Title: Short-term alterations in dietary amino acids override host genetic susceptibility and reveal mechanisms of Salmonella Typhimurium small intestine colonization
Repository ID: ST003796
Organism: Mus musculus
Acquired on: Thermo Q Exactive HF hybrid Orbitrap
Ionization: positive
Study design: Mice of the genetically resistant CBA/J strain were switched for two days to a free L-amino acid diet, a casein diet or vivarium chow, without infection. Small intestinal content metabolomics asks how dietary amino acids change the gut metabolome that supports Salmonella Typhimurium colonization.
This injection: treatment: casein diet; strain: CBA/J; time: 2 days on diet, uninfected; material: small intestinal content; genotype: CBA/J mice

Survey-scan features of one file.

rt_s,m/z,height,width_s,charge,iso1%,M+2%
425,133.0803,1.1e7,1,-,-,-
425,90.0553,2.8e7,2,1,4,-
426,132.0767,2.5e8,2,-,-,-
426,90.0553,3.7e7,1,1,3,1
427,534.8059,1.1e7,5,2,58,-
427,90.0553,4.9e7,1,1,0,1
428,90.0553,4.9e7,2,1,0,-
429,90.0553,5.2e7,3,-,-,-
430,189.1234,4.4e6,2,1,10,-
431,342.1562,4.0e6,5,-,-,-
432,198.0874,5.0e6,2,-,-,-
432,74.0964,3.9e6,7,-,-,-
433,198.0874,6.0e6,3,1,9,1
437,173.0922,5.1e6,3,1,8,-
439,217.1183,1.3e7,5,1,10,1
442,120.0655,7.0e6,1,-,-,-
443,120.0655,1.6e7,1,-,-,-
444,120.0655,3.7e7,2,-,-,-
444,120.0654,3.1e7,1,-,-,-
445,269.1607,1.2e7,5,1,13,-
445,102.0550,6.0e6,2,-,-,-
446,120.0654,4.5e7,3,1,0,-
446,74.0600,6.4e6,3,1,3,-
446,102.0550,7.3e6,2,1,5,-
446,292.2018,9.5e6,6,1,16,1
447,279.1008,8.3e6,5,1,11,5
447,245.1131,9.5e6,2,1,11,1
448,120.0654,3.6e7,2,-,-,-
450,373.2808,5.3e6,6,1,22,2
451,76.0394,6.6e6,2,1,3,-
452,76.0394,7.1e6,1,1,3,-
452,76.0395,6.3e6,2,-,-,-
457,266.1598,6.3e6,5,1,12,1
458,269.1608,6.9e6,5,1,12,1
461,74.0964,4.0e6,1,-,-,-
462,224.1130,5.2e6,7,-,-,-
463,74.0964,4.1e6,7,-,-,-
463,359.2400,1.6e7,5,1,16,-
465,224.1129,6.2e6,2,-,-,-
467,147.0765,5.5e6,2,-,-,-
467,130.0499,6.0e6,1,-,-,-
468,147.0764,1.5e7,1,-,-,-
468,166.0533,5.0e6,2,-,-,-
469,147.0764,3.8e7,1,1,5,-
469,130.0499,2.0e7,2,-,-,-
469,148.0604,6.8e6,1,-,-,-
469,166.0533,5.4e6,3,-,-,-
469,84.0448,7.4e6,1,-,-,-
470,130.0499,5.3e7,1,1,5,-
470,203.1026,1.0e7,5,1,9,-
471,147.0764,1.0e8,1,1,6,-
471,148.0603,5.4e7,2,-,-,-
471,84.0448,1.7e7,1,-,-,-
471,131.0532,5.3e6,2,1,3,-
472,130.0498,9.8e7,1,-,-,-
472,148.0603,8.7e7,1,-,-,-
473,147.0764,1.2e8,5,1,5,1
473,102.0550,3.9e6,2,-,-,-
473,149.0638,5.1e6,4,1,16,-
473,130.0498,8.8e7,3,1,5,-
473,84.0448,2.1e7,3,-,-,-
474,102.0550,4.1e6,5,1,5,-
474,84.0448,2.0e7,4,-,-,-
475,244.1291,1.0e7,5,1,10,1
476,106.0498,1.7e7,2,-,-,-
476,130.0499,4.0e7,2,-,-,-
476,106.0498,1.9e7,1,-,-,-
477,224.1128,1.1e7,16,1,10,-
477,288.2028,5.7e6,4,1,13,-
477,361.1979,4.4e6,4,1,19,3
477,106.0499,2.5e7,3,1,3,1
477,74.0964,4.4e6,8,-,-,-
479,133.0607,4.4e6,1,-,-,-
479,258.1100,1.2e8,6,1,9,1
480,133.0607,1.1e7,1,-,-,-
481,106.0499,6.4e6,2,-,-,-
482,133.0608,2.0e7,1,-,-,-
482,74.0964,4.1e6,2,-,-,-
482,133.0607,2.5e7,1,-,-,-
483,133.0607,2.7e7,2,1,5,-
484,74.0964,4.1e6,65,-,-,-
484,322.1872,4.1e6,5,1,17,-
484,260.1968,5.9e6,5,1,14,-
485,133.0608,2.0e7,2,-,-,-
491,288.2029,7.8e6,5,-,-,-
492,176.1030,9.1e6,4,1,7,1
492,159.0765,5.0e6,5,1,7,-
493,255.1451,1.0e7,6,1,12,1
493,162.0761,4.3e6,6,-,-,-
493,180.0866,4.3e6,1,-,-,-
494,202.0686,5.2e6,1,-,-,-
495,180.0866,2.3e7,1,-,-,-
495,260.1968,5.3e6,3,-,-,-
496,274.2123,4.0e6,5,1,13,-
496,331.2338,1.1e7,4,1,17,-
496,381.1477,4.2e6,4,1,13,3
497,162.0761,2.7e7,2,-,-,-
497,294.1812,1.3e7,4,1,15,1
497,144.0656,5.7e6,2,-,-,-
497,145.0496,4.7e6,2,-,-,-
497,202.0686,2.9e7,4,1,7,1
497,85.0288,5.6e6,5,1,5,-
497,97.0286,3.9e6,4,-,-,-
498,180.0866,5.1e7,5,1,7,1
498,219.0976,5.6e6,4,1,8,-
498,145.0496,5.0e6,2,1,7,-
498,359.2399,4.5e6,4,1,18,-
499,317.2182,8.6e6,4,1,15,-
499,345.2243,6.1e6,4,1,16,-
499,612.8564,1.1e7,4,2,66,-
501,288.2029,1.5e7,4,1,13,-
503,260.1968,6.4e6,5,1,13,-
504,203.1503,4.6e6,2,-,-,-
504,151.6256,4.0e6,1,-,-,-
505,203.1503,4.9e6,2,1,9,-
506,151.6256,8.9e6,1,1,1,-
507,151.6256,1.0e7,2,2,16,-
507,134.0447,6.9e6,1,-,-,-
508,248.1241,4.6e6,4,1,11,-
509,331.2338,5.8e6,5,1,16,-
509,134.0447,1.7e7,2,1,4,1
510,134.0447,1.6e7,1,1,5,1
511,134.0447,1.6e7,1,-,-,-
511,345.2495,4.2e6,5,1,18,-
511,276.1190,5.4e6,5,1,11,2
511,317.2182,4.9e6,7,1,16,-
512,599.8562,1.1e7,5,1,23,-
513,600.3576,6.8e6,5,-,-,-
513,134.0448,1.1e7,4,-,-,-
513,260.1968,1.1e7,5,1,13,-
515,375.2237,8.0e6,5,1,18,2
517,408.2241,5.1e6,5,1,22,3
517,274.1872,4.0e6,5,1,12,-
518,797.6870,3.8e6,5,3,126,-
523,175.1442,5.3e6,1,-,-,-
523,246.1812,1.1e7,5,1,12,1
524,412.2190,5.6e6,5,1,18,2
525,317.2183,5.5e6,5,1,15,1
526,175.1442,2.8e7,3,-,-,-
528,277.1029,6.2e6,5,1,11,1
529,304.1502,4.8e6,5,1,13,-
530,274.1872,7.5e6,5,1,12,-
531,189.1597,2.1e7,3,1,0,-
532,374.2396,4.3e6,6,1,18,-
532,388.2552,4.0e6,5,1,17,2
534,434.2244,6.2e6,6,-,-,-
535,317.2182,3.9e6,5,-,-,-
535,253.1294,5.6e6,4,-,-,-
537,253.1294,6.5e6,4,1,12,-
539,342.1393,7.9e6,6,1,14,2
541,246.1812,6.2e6,5,1,12,-
544,272.1715,3.3e7,6,1,12,-
544,227.1138,5.0e6,1,-,-,-
545,272.1715,3.3e7,4,-,-,-
545,156.0768,6.2e6,1,1,12,-
547,227.1138,1.7e7,3,1,10,1
547,347.2286,4.7e6,4,1,17,-
548,175.1189,2.8e7,1,-,-,-
548,418.2657,7.5e6,3,1,19,2
549,156.0768,5.7e7,6,1,7,-
549,110.0711,7.8e6,5,1,6,-
549,175.1189,1.4e8,1,-,-,-
550,175.1188,2.6e8,1,-,-,-
552,175.1188,3.2e8,4,1,0,-
552,176.1161,4.6e6,3,1,8,-
553,176.1222,2.2e7,6,1,3,1
553,349.2303,1.8e7,5,1,13,1
553,176.1160,4.8e6,2,1,7,-
553,130.0975,4.6e6,6,-,-,-
557,272.1714,2.6e7,1,-,-,-
557,156.0768,2.4e7,2,-,-,-
557,176.1224,5.3e6,1,-,-,-
558,156.0768,2.5e7,6,1,6,-
559,466.2142,8.2e6,5,1,18,3
561,272.1714,5.2e7,9,1,12,-
561,147.1127,1.7e7,1,-,-,-
561,130.0862,7.1e6,1,-,-,-
562,84.0812,4.9e6,1,-,-,-
563,84.0812,1.5e7,1,1,7,-
564,131.0895,6.1e6,3,-,-,-
564,84.0812,2.3e7,1,-,-,-
564,84.0812,2.4e7,2,1,8,-
564,129.1021,4.5e6,6,1,7,-
565,147.1127,2.1e8,1,-,-,-
565,84.0812,2.6e7,3,1,7,-
565,257.1242,7.5e6,5,1,11,-
565,147.1127,2.0e8,2,1,7,-
565,130.0862,9.5e7,4,1,6,-
567,148.1161,1.2e7,2,-,-,-
567,130.0862,8.0e7,2,-,-,-
568,84.0812,1.7e7,3,-,-,-
568,147.1127,1.3e8,3,-,-,-
568,246.1560,4.5e6,2,-,-,-
568,133.0971,4.1e6,2,-,-,-
569,175.1190,7.3e6,1,-,-,-
569,130.0863,4.7e7,3,-,-,-
569,156.0768,6.8e6,1,-,-,-
570,133.0971,5.4e6,4,1,5,-
570,156.0768,6.3e6,1,-,-,-
570,301.1869,5.0e6,6,1,12,-
570,116.0705,4.3e6,5,1,6,-
571,246.1560,9.5e6,3,-,-,-
571,213.0982,5.3e6,4,1,9,1
573,246.1560,1.7e7,4,1,10,-
575,218.1500,1.0e7,3,1,9,1
575,522.2028,5.7e6,6,1,21,-
579,156.0768,3.9e6,3,-,-,-
580,333.2131,5.1e6,4,1,15,-
582,218.1500,1.0e7,2,-,-,-
583,218.1499,1.2e7,3,1,10,1
584,276.1666,8.6e6,3,1,11,1
585,232.1404,7.4e6,1,-,-,-
585,284.1352,8.3e6,5,1,12,-
586,304.1613,6.4e7,6,1,12,1
587,243.1087,3.9e6,6,1,10,2
587,232.1403,2.6e7,3,1,9,1
589,213.0982,5.0e6,5,1,9,-
592,248.1604,4.8e6,5,-,-,-
594,248.1604,7.3e6,2,1,11,-
597,276.1553,7.5e6,8,1,12,-
597,332.1926,4.5e6,5,-,-,-
598,204.1343,3.2e7,6,1,9,1
602,262.1509,6.1e6,6,1,10,1
604,434.2244,2.9e7,24,1,19,-
604,275.1712,1.1e7,7,1,12,-
604,289.1618,6.7e6,5,-,-,-
609,251.1601,4.5e6,6,-,-,-
609,234.1449,3.9e6,1,-,-,-
612,234.1448,1.4e7,3,1,10,-
612,261.1556,2.3e7,2,-,-,-
612,251.1601,6.4e6,3,-,-,-
615,251.1600,6.5e6,8,-,-,-
624,362.2030,5.3e6,4,-,-,-
624,309.1652,9.0e7,8,1,13,1
625,151.0352,8.8e6,1,-,-,-
625,466.2141,2.5e7,6,1,18,-
626,110.0085,1.1e7,2,-,-,-
627,151.0352,3.0e7,2,-,-,-
627,110.0086,1.6e7,1,1,3,-
628,128.0191,7.4e6,2,-,-,-
629,155.0301,5.2e6,8,-,-,-
629,169.0458,4.0e6,5,1,13,-
630,151.0352,4.4e7,3,1,13,15
630,110.0085,2.6e7,3,1,15,17
630,265.0154,9.6e6,6,1,24,27
630,128.0191,7.8e6,3,1,4,16
630,152.0360,5.7e6,5,1,1,7
630,223.9889,6.0e6,6,1,4,28
630,331.1347,4.0e6,11,-,-,-
630,110.0085,2.8e7,2,1,13,1
631,202.9970,4.9e6,6,1,12,13
632,151.0352,4.1e7,4,-,-,-
632,110.0086,2.0e7,1,1,4,-
633,110.0085,1.8e7,1,-,-,-
633,110.0086,1.4e7,1,-,-,-
638,309.1652,1.7e8,9,-,-,-
639,310.1686,2.3e7,9,-,-,-
644,312.1775,9.2e6,6,-,-,-
645,434.2132,6.3e6,6,1,20,3
650,684.2552,1.1e7,6,1,27,7
650,596.2772,4.8e6,13,1,26,5
651,146.1652,4.6e6,2,-,-,-
652,284.1715,1.7e7,6,1,13,1
653,146.1651,6.6e6,1,-,-,-
656,438.2080,9.3e6,15,1,19,-
656,776.8216,4.9e6,5,2,72,-
659,146.1652,7.8e6,4,1,8,-
659,423.2083,4.6e6,18,1,18,4
667,303.2138,6.5e6,8,1,13,-
668,727.2875,4.8e6,6,2,64,-
668,146.1652,4.7e6,1,-,-,-
669,275.2077,1.2e7,6,1,13,1
671,146.1652,4.8e6,3,-,-,-
673,125.9862,5.1e6,1,-,-,-
673,146.1652,4.6e6,1,-,-,-
674,84.9601,4.1e6,1,-,-,-
674,125.9861,1.1e7,1,-,-,-
675,125.9862,1.2e7,1,-,-,-
675,84.9601,5.3e6,1,1,1,1
675,125.9862,1.2e7,2,-,-,-
675,84.9601,5.3e6,6,1,1,1
676,125.9862,1.2e7,1,1,4,-
676,167.0128,5.5e6,6,1,5,1
679,125.9862,9.1e6,2,-,-,-
682,471.2182,3.8e7,7,-,-,-
683,493.2002,9.8e6,5,1,20,-
683,472.2217,8.0e6,7,1,19,3
686,125.9862,4.1e6,6,-,-,-
701,666.2448,3.9e6,5,1,27,7
757,999.3551,5.4e6,6,2,81,-
1387,74.0964,3.8e6,2,-,-,-
1465,74.0964,3.8e6,2,1,5,-
1470,74.0964,3.9e6,2,-,-,-
1474,74.0964,3.8e6,3,-,-,-
1476,74.0964,3.8e6,1,-,-,-
1481,74.0964,3.9e6,2,-,-,-
1483,74.0964,3.9e6,2,-,-,-
1484,74.0964,3.9e6,2,-,-,-
1488,74.0964,3.9e6,3,-,-,-
1490,74.0964,3.9e6,2,-,-,-
1493,74.0964,4.0e6,3,-,-,-
1497,74.0964,3.8e6,1,-,-,-
1499,74.0964,4.0e6,2,-,-,-
1501,74.0964,3.9e6,5,-,-,-
1502,74.0964,3.9e6,3,-,-,-
1505,74.0964,4.0e6,1,-,-,-
1507,74.0964,4.0e6,2,-,-,-
1507,74.0964,3.9e6,1,-,-,-
1511,74.0964,4.1e6,3,-,-,-
1512,74.0964,3.9e6,2,-,-,-
1513,74.0964,3.9e6,1,-,-,-
1514,74.0964,3.9e6,2,-,-,-
1518,74.0964,4.0e6,4,1,5,-
1519,74.0964,3.8e6,1,-,-,-
1522,74.0964,3.9e6,3,-,-,-
1523,74.0964,3.9e6,1,-,-,-
1523,74.0964,4.0e6,2,-,-,-
1524,74.0964,3.8e6,1,-,-,-
1525,74.0964,3.9e6,1,-,-,-
1526,74.0964,3.9e6,2,-,-,-
1528,74.0964,4.0e6,2,-,-,-
1529,74.0964,4.0e6,1,-,-,-
1530,74.0964,4.1e6,3,-,-,-
1533,74.0964,4.0e6,2,-,-,-
1535,74.0964,4.0e6,4,-,-,-
1539,74.0964,4.0e6,3,-,-,-
1543,74.0964,4.1e6,5,-,-,-
1547,74.0964,3.9e6,1,-,-,-
1548,74.0963,4.0e6,1,-,-,-
1548,74.0964,4.0e6,1,-,-,-
1551,74.0964,4.1e6,2,-,-,-
1554,74.0963,4.0e6,2,-,-,-
1555,74.0964,4.1e6,2,-,-,-
1557,74.0964,3.9e6,1,-,-,-
1557,74.0964,4.1e6,2,-,-,-
1560,74.0964,4.1e6,1,-,-,-
1561,74.0964,4.1e6,1,-,-,-
1562,74.0964,4.2e6,2,-,-,-
1564,74.0964,4.0e6,2,-,-,-
1565,74.0964,4.1e6,1,-,-,-
1566,74.0964,4.1e6,2,-,-,-
1567,74.0964,3.9e6,1,-,-,-
1569,74.0964,4.1e6,1,-,-,-
1572,74.0964,4.2e6,3,-,-,-
1573,74.0963,4.1e6,1,-,-,-
1574,74.0964,4.3e6,2,-,-,-
1577,74.0964,4.1e6,3,-,-,-
1579,74.0964,4.2e6,2,-,-,-
1581,74.0964,4.2e6,3,-,-,-
1583,74.0964,4.1e6,1,-,-,-
1584,74.0964,4.2e6,2,-,-,-
1588,74.0964,4.3e6,3,-,-,-
1594,74.0964,4.1e6,2,-,-,-
1595,74.0964,4.3e6,2,-,-,-
1597,74.0964,4.1e6,1,-,-,-
1598,74.0964,4.4e6,3,-,-,-
1599,74.0964,4.3e6,2,-,-,-
1601,74.0964,4.3e6,1,-,-,-
1601,74.0964,4.3e6,2,-,-,-
1604,74.0964,4.3e6,1,-,-,-
1605,74.0964,4.4e6,2,-,-,-
1607,74.0964,4.2e6,1,-,-,-
1608,74.0964,4.3e6,3,-,-,-
1609,74.0964,4.2e6,1,-,-,-
1612,74.0964,4.3e6,4,-,-,-
1613,74.0964,4.2e6,1,-,-,-
1615,74.0964,4.5e6,2,-,-,-
1615,74.0964,4.2e6,1,-,-,-
1617,74.0964,4.3e6,2,-,-,-
1618,74.0964,4.4e6,2,-,-,-
1619,74.0964,4.3e6,1,-,-,-
1621,74.0964,4.4e6,1,-,-,-
1622,74.0964,4.3e6,1,-,-,-
1626,74.0964,4.5e6,4,-,-,-
1628,74.0964,4.3e6,2,-,-,-
1630,74.0964,4.4e6,1,-,-,-
1634,74.0964,4.5e6,1,-,-,-
1636,74.0964,4.4e6,2,1,0,-
1637,74.0964,4.3e6,1,1,0,-
1640,74.0964,4.4e6,1,-,-,-
1641,74.0964,4.5e6,1,-,-,-
1641,74.0964,4.4e6,1,-,-,-
1642,74.0964,4.3e6,1,-,-,-
1643,74.0964,4.5e6,2,-,-,-
1645,74.0964,4.6e6,3,-,-,-
1647,74.0964,4.5e6,3,-,-,-
1648,74.0964,4.5e6,1,-,-,-
1649,74.0964,4.4e6,1,-,-,-
1652,74.0964,4.4e6,1,-,-,-
1652,74.0964,4.6e6,4,-,-,-
1656,74.0964,4.7e6,3,-,-,-
1657,74.0964,4.5e6,3,-,-,-
1660,74.0964,4.6e6,1,-,-,-
1661,74.0964,4.5e6,2,-,-,-
1663,74.0964,4.7e6,3,1,0,-
1664,74.0964,4.6e6,1,1,0,-
1665,74.0964,4.5e6,2,-,-,-
1667,74.0964,4.6e6,2,-,-,-
1671,74.0964,4.7e6,4,-,-,-
1672,74.0964,4.6e6,1,-,-,-
